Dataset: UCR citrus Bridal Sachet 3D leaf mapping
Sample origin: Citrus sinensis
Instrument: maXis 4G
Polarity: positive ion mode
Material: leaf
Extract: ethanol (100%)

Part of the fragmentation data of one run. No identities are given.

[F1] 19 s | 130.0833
84.0405:7.8, 84.0762:41.4, 85.0215:4.1, 119.0540:3.1, 130.0834:100.0

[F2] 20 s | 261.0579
122.0549:6.0, 129.0997:6.6, 143.1169:5.0, 144.0990:7.6, 147.0772:8.2, 174.0365:8.5, 187.9630:8.2, 196.9331:9.4, 224.9752:6.3, 243.0495:13.2, 261.0585:100.0

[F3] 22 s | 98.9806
80.9703:10.8, 87.0017:9.2, 96.0058:38.5, 98.9810:100.0

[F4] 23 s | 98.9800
80.9694:11.6, 86.9993:13.9, 96.0065:8.8, 98.9798:100.0

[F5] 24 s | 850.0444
182.9821:12.3, 183.9527:9.9, 227.9907:17.7, 228.9891:13.8, 272.9499:8.9, 275.0238:12.8, 300.9243:10.3, 326.9365:14.8, 380.0004:7.9, 384.7818:9.9, 390.4752:15.8, 452.9512:11.3, 453.1505:10.8, 475.1483:10.8, 483.0503:12.8, 495.8532:9.4, 502.0093:8.4, 513.0726:8.9, 552.7092:8.9, 600.8285:11.8, 607.0864:12.8, 663.9779:10.3, 675.9844:17.2, 689.8359:11.8, 762.9326:8.9, 808.0170:100.0, 808.2882:9.4, 808.9815:24.6

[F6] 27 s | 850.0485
85.0101:10.3, 218.0406:7.4, 241.9391:9.9, 244.9232:10.7, 245.9361:14.4, 270.9176:13.6, 290.8795:12.3, 317.9417:7.4, 337.9361:7.4, 342.9191:7.8, 353.8384:9.1, 418.8884:9.9, 418.9308:8.2, 431.9115:9.9, 496.9078:8.6, 501.0426:14.0, 506.0782:10.3, 523.9783:8.6, 531.4969:10.3, 544.9811:9.9, 583.9784:9.1, 636.5341:10.3, 675.9761:18.1, 735.2707:7.8, 746.6157:7.8, 808.0059:100.0, 808.0762:9.1, 809.0105:28.0

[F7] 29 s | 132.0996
84.9650:14.1, 86.0915:100.0, 87.0899:8.8, 98.9995:5.7, 100.9408:9.1, 107.9452:5.7, 113.9574:6.4, 115.0036:5.1, 132.1005:17.5

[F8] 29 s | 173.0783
84.9538:9.2, 95.0785:8.8, 103.9710:7.5, 127.0394:6.1, 128.0677:8.1, 132.0154:11.2, 145.0487:9.5, 150.0145:7.8, 154.9918:13.2, 162.8691:4.1, 173.0767:100.0

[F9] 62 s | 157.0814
86.9685:6.9, 90.9414:5.2, 106.9920:11.0, 134.9742:6.1, 142.9879:10.5, 157.0805:100.0

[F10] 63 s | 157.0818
99.0362:11.3, 115.9666:10.9, 124.9984:18.1, 135.9402:5.9, 139.0462:9.5, 147.9872:6.3, 157.0811:100.0

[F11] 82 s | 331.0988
87.0386:6.2, 91.0500:16.0, 100.9326:7.4, 105.0279:100.0, 133.0992:5.9, 143.0321:8.2, 149.0590:29.3, 151.1177:7.0, 170.9182:6.2, 175.0385:6.6, 186.0636:6.2, 188.9646:9.0, 192.9997:7.8, 215.0258:9.0, 233.0822:16.0, 235.0286:6.2, 237.0744:10.5, 257.0863:9.8, 261.0652:7.0, 269.0421:10.9, 285.0116:13.7, 297.0321:15.2, 297.0644:32.0, 311.1050:16.0, 311.1403:12.5, 312.1146:12.9, 312.1360:9.8, 331.0946:46.1

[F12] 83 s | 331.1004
85.0230:6.9, 95.0481:8.6, 101.0188:5.5, 105.0057:6.6, 105.0296:100.0, 106.0354:18.0, 123.0412:21.3, 123.0790:8.9, 124.0418:6.6, 127.8857:5.0, 147.0285:7.5, 148.0423:5.3, 149.0550:6.1, 161.0467:8.9, 177.0099:5.0, 177.0506:5.8, 238.0384:8.3, 243.0506:6.1, 261.1465:7.2, 279.0447:24.7, 279.0749:5.5, 288.1114:8.0, 297.0641:10.2, 301.9741:8.3, 309.0027:5.5, 311.1111:16.3, 328.9919:5.3, 331.0988:28.2

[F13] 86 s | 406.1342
85.0121:8.8, 97.0234:9.1, 105.0096:7.5, 105.0367:12.1, 109.0223:6.8, 115.0365:7.2, 117.0213:6.5, 135.0775:8.1, 145.0063:11.4, 145.0284:13.4, 165.0567:10.4, 177.0538:100.0, 178.0649:9.1, 199.0266:16.3, 203.0040:7.5, 207.1441:8.1, 215.0115:6.8, 233.0275:21.2, 247.0482:13.4, 248.0756:6.2, 252.9785:6.8, 262.9348:10.1, 281.9730:6.2, 287.0195:9.1, 297.0317:7.5, 326.9847:9.4, 337.7330:9.8, 386.9710:9.1

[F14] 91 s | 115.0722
90.9423:3.8, 97.0607:84.4, 115.0720:100.0

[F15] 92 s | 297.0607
81.0335:5.7, 89.0579:9.7, 103.0363:13.2, 105.0062:4.0, 105.0297:100.0, 106.0359:14.3, 113.9692:5.9, 147.0634:4.2, 177.0527:6.6, 179.0800:4.2, 203.0010:4.4, 268.0880:4.2, 283.1809:7.5, 297.0634:9.1

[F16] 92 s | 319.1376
89.0202:8.2, 97.0615:5.9, 158.0823:3.6, 228.0900:3.8, 247.0248:3.8, 261.1336:23.9, 272.1129:2.3, 319.1396:100.0

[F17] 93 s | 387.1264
145.0257:32.0, 177.0531:100.0, 178.0573:15.7, 179.0632:5.0, 343.1403:4.4, 385.1468:4.0, 387.1317:31.1

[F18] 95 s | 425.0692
99.0405:9.5, 105.0230:6.3, 121.0967:6.3, 145.0164:7.3, 147.0374:7.0, 152.9900:5.4, 174.9616:5.4, 177.0547:16.2, 188.0874:17.5, 227.0539:8.3, 236.9642:5.4, 267.0084:7.9, 269.7659:6.3, 271.0459:12.7, 279.0167:6.7, 283.0033:7.3, 308.0446:9.5, 334.0947:6.3, 341.9984:6.3, 350.2149:8.9, 362.8710:8.6, 373.0359:5.4, 378.0627:7.3, 387.0457:8.3, 407.2061:9.2, 413.9066:7.0, 423.1490:17.8, 425.0737:100.0

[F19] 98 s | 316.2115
86.0910:8.6, 102.0873:16.7, 104.8494:4.6, 105.0295:100.0, 106.0353:8.3, 119.0326:7.0, 123.0417:15.9, 123.1207:10.2, 137.0247:7.3, 147.0266:5.1, 149.0751:6.2, 170.8862:8.6, 171.0734:4.0, 181.0364:6.5, 184.0992:5.1, 184.9910:4.6, 193.0339:4.0, 199.0438:6.2, 233.0250:7.0, 251.0583:13.4, 264.9853:8.1, 288.9680:5.9, 295.0744:4.3, 316.2098:75.5

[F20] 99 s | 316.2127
102.0821:8.2, 105.0302:100.0, 107.0778:7.0, 117.0281:9.5, 123.1116:9.1, 124.0459:16.1, 130.0195:10.3, 133.0450:4.9, 146.0302:12.8, 157.0144:10.3, 171.0912:7.8, 175.9952:8.6, 207.0307:7.4, 255.2384:7.0, 265.1188:6.6, 271.0937:9.1, 300.0475:5.3, 316.2132:23.5

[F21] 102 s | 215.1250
131.9274:7.8, 149.9373:13.7, 168.0883:12.5, 197.0655:9.0, 215.1216:100.0

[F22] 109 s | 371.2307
87.0385:9.9, 89.0568:51.7, 133.0845:77.0, 134.0793:9.9, 147.0473:8.5, 147.1196:14.6, 176.0432:9.9, 177.0559:11.3, 177.1071:36.6, 189.1246:9.4, 198.9591:11.7, 207.0644:26.3, 209.0524:20.2, 235.0917:8.5, 242.0559:11.7, 245.1042:8.0, 251.0654:8.0, 265.1675:8.0, 269.7891:11.3, 283.1745:22.1, 327.0686:16.9, 327.2099:11.7, 328.2066:9.4, 337.0557:6.1, 353.0280:7.0, 355.0689:11.7, 367.0579:7.5, 371.2331:100.0

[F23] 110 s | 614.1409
163.0351:28.6, 195.0615:28.6, 226.9519:32.5, 287.1801:33.8, 296.0649:28.6, 321.0732:35.1, 336.0650:28.6, 337.0669:54.5, 358.1582:28.6, 362.0656:36.4, 375.1263:29.9, 411.0459:31.2, 427.1305:44.2, 430.0477:33.8, 439.0985:35.1, 475.0433:29.9, 486.2333:33.8, 527.0978:33.8, 531.0765:29.9, 537.9943:33.8, 543.0885:36.4, 581.1181:100.0, 584.1341:39.0, 595.1530:68.8, 599.1254:46.8, 611.2325:35.1, 612.2611:35.1, 614.1407:54.5

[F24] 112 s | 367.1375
95.0442:7.0, 95.0734:9.6, 126.9941:20.4, 127.1069:11.5, 146.0128:8.1, 167.0707:9.6, 171.1550:7.8, 175.0352:7.4, 203.0769:17.4, 230.0357:6.3, 237.1292:7.0, 252.0861:6.3, 263.0551:7.4, 263.1278:76.3, 273.1252:5.6, 305.1405:14.4, 314.9860:4.4, 323.0772:7.8, 339.0362:7.4, 348.2350:9.3, 351.2003:7.4, 353.0575:5.9, 367.1407:100.0

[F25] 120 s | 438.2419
95.0825:12.2, 121.0985:9.8, 123.1144:8.3, 127.0522:10.2, 135.1164:10.2, 137.1243:9.3, 153.1276:22.4, 158.0059:10.7, 177.0522:8.3, 195.0448:12.7, 217.0138:14.6, 234.0641:15.6, 244.0968:14.1, 254.0753:15.6, 274.0685:8.3, 284.0412:8.8, 352.1856:5.9, 394.0157:6.8, 438.2388:100.0

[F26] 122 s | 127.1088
79.0456:3.2, 109.0611:2.6, 109.0978:60.2, 110.0729:2.9, 110.1013:6.7, 120.9649:3.5, 127.1087:100.0

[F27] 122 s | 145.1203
81.0653:5.0, 109.0977:93.8, 127.1098:100.0, 128.0796:6.2, 128.1138:11.0, 145.1201:9.4

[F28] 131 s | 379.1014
111.0407:8.4, 133.0472:3.2, 147.0320:7.2, 163.0309:7.7, 171.0240:6.0, 195.0611:5.5, 218.0063:6.2, 227.0623:8.7, 233.0293:5.0, 236.0566:5.5, 281.0531:6.2, 288.1253:5.7, 291.0692:4.7, 291.0921:6.0, 293.0923:13.1, 301.1811:5.0, 327.0799:3.2, 335.1137:13.4, 335.7519:3.2, 336.1178:5.2, 377.1485:6.7, 377.2282:6.2, 379.1029:100.0

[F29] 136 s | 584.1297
125.0928:17.1, 135.1146:15.2, 166.0896:18.0, 175.0019:15.2, 207.0632:26.7, 239.0820:14.7, 283.0551:15.2, 283.0917:16.1, 297.0733:19.8, 313.0525:18.9, 335.0588:16.6, 380.0816:18.9, 387.0501:21.2, 399.0335:16.1, 400.0446:18.0, 405.0497:60.8, 415.1017:19.8, 417.0490:24.9, 419.0762:21.2, 429.0532:20.7, 433.1159:16.1, 437.0841:40.1, 438.0934:20.3, 455.0956:100.0, 479.0419:15.2, 509.1062:15.7, 524.6030:18.4, 584.1339:86.6

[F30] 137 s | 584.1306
107.0846:21.8, 178.0585:21.8, 236.0312:24.8, 242.0940:21.1, 271.0690:39.1, 313.0720:56.4, 314.0769:33.8, 325.0677:26.3, 343.0857:24.8, 344.1093:25.6, 349.1349:21.1, 369.0356:34.6, 380.0887:29.3, 381.0505:24.1, 387.0385:67.7, 399.0380:22.6, 405.0503:57.1, 433.1179:33.1, 451.1296:22.6, 455.0903:36.8, 458.0866:23.3, 467.0912:27.1, 518.1130:34.6, 524.0981:33.8, 524.6226:25.6, 565.1533:32.3, 565.2057:21.1, 584.1332:100.0
